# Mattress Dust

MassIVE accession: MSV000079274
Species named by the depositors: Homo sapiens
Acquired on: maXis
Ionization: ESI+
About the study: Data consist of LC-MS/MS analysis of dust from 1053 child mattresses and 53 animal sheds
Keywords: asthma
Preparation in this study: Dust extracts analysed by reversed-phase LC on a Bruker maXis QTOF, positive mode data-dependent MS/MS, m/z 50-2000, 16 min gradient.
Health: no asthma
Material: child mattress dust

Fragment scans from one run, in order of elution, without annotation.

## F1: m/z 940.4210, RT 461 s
Product m/z	Relative intensity [%]
940.4194	100
155.0709	16
173.0783	11
217.1063	9
937.9047	8
433.2069	8
938.4177	6
261.1321	5
937.4042	5
552.2543	4

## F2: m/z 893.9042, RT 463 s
Product m/z	Relative intensity [%]
217.1059	100
155.0700	92
433.2050	68
173.0805	45
389.1741	21
218.1118	18
156.0749	15
111.0467	15
251.0799	14
361.1188	14

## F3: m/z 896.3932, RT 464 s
Product m/z	Relative intensity [%]
896.3933	100
217.1055	17
155.0699	14
173.0823	12
433.2056	12
261.1337	8
434.2064	6
650.3125	5
111.0449	5

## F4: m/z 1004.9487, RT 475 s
Product m/z	Relative intensity [%]
1004.9471	100
155.0695	25
433.2049	17
217.1042	12
173.0795	9
389.1778	8
649.3094	5
361.1171	5
218.1068	5
261.1342	5

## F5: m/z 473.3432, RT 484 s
Product m/z	Relative intensity [%]
473.3429	100
115.9648	13
117.9599	7
213.9303	6
113.9638	5

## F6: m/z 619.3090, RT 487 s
Product m/z	Relative intensity [%]
619.3091	100
499.3567	8
617.3744	2
539.3507	2

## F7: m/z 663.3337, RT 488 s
Product m/z	Relative intensity [%]
663.3335	100
543.3842	7
544.3813	3
561.3959	2

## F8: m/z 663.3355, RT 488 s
Product m/z	Relative intensity [%]
663.3365	100
543.3854	8
563.4114	2
562.4055	1
544.3872	1

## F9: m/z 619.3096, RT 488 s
Product m/z	Relative intensity [%]
619.3083	100
499.3648	14
500.3657	3
155.0744	3

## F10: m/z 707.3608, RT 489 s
Product m/z	Relative intensity [%]
707.3638	100
587.4062	5
607.4260	3
606.4239	3

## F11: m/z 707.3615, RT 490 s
Product m/z	Relative intensity [%]
707.3629	100
587.4156	4
606.4269	3
588.4175	3
607.4307	2
605.4300	2
608.4366	2
133.0854	2

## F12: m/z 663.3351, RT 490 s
Product m/z	Relative intensity [%]
663.3349	100
543.3814	4
133.0833	3

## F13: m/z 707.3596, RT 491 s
Product m/z	Relative intensity [%]
707.3601	100
607.4289	5
587.4109	4
606.4355	3

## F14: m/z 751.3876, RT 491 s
Product m/z	Relative intensity [%]
751.3864	100
649.4454	6

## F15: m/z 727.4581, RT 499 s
Product m/z	Relative intensity [%]
727.4577	100

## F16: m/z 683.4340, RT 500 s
Product m/z	Relative intensity [%]
683.4327	100

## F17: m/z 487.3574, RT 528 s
Product m/z	Relative intensity [%]
487.3593	100
427.2048	6
296.3292	5
289.1630	3

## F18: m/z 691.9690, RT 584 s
Product m/z	Relative intensity [%]
133.0857	100
144.0763	54
166.0902	52
210.1185	30
177.1115	29
333.1901	29
188.1025	23
221.1356	22
657.3758	20
419.2186	18

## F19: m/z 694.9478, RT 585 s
Product m/z	Relative intensity [%]
694.9475	100
166.0880	11
144.0764	11
188.1018	8
133.0860	8
657.3579	5
232.1270	4
289.1606	4

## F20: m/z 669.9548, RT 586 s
Product m/z	Relative intensity [%]
133.0850	100
177.1123	97
166.0888	65
144.0747	40
333.1852	33
210.1166	32
188.1009	25
289.1602	21
254.1403	20
507.2889	18

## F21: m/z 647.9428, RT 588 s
Product m/z	Relative intensity [%]
133.0862	100
289.1617	79
177.1106	77
166.0901	76
144.0763	67
333.1870	64
188.1017	46
210.1170	44
221.1337	41
155.0990	35

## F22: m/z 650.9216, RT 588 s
Product m/z	Relative intensity [%]
650.9202	100
166.0854	13
133.0846	10
144.0773	9
221.1371	6
177.1103	5
421.2294	4

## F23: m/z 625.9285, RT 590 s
Product m/z	Relative intensity [%]
144.0731	100
133.0859	88
177.1123	67
188.1001	59
221.1394	56
210.1133	31
166.0929	29
124.0786	28
199.0922	27

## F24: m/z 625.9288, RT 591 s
Product m/z	Relative intensity [%]
133.0875	100
177.1129	85
144.0770	80
166.0873	58
221.1369	54
188.1014	45
289.1660	41
210.1163	40
232.1312	39
102.0664	35

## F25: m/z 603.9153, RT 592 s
Product m/z	Relative intensity [%]
133.0865	100
177.1113	53
144.0746	31
289.1595	26
166.0899	26
221.1396	25
333.1884	22
124.0789	20
188.1002	20
375.2005	18

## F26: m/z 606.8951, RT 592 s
Product m/z	Relative intensity [%]
606.8950	100
144.0773	14
603.4425	13
177.1134	11
166.0889	10
133.0832	8
604.4425	7

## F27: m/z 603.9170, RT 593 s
Product m/z	Relative intensity [%]
133.0845	100
166.0866	92
177.1117	82
289.1611	67
144.0732	64
188.0995	64
210.1121	53

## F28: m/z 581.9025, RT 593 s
Product m/z	Relative intensity [%]
177.1107	100
133.0851	99
144.0750	76
166.0904	72
221.1356	68
188.1039	46
199.1264	34
146.0953	33
289.1586	33

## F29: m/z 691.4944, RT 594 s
Product m/z	Relative intensity [%]
691.4951	100

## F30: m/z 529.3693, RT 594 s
Product m/z	Relative intensity [%]
529.3689	100

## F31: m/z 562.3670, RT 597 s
Product m/z	Relative intensity [%]
559.4165	100
560.4200	91
562.3662	44
133.0864	6
166.0889	6
144.0783	6
177.1092	4

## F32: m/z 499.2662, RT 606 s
Product m/z	Relative intensity [%]
499.2668	100
142.9376	23
496.3222	7
497.3620	6
496.8250	5

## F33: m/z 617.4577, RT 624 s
Product m/z	Relative intensity [%]
617.4590	100
133.0831	5

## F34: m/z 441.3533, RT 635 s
Product m/z	Relative intensity [%]
441.3528	100
441.4347	4

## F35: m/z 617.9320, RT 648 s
Product m/z	Relative intensity [%]
133.0854	100
177.1085	99
144.0752	95
166.0866	77
221.1372	46
188.1017	39

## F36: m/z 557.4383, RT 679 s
Product m/z	Relative intensity [%]
557.4385	100
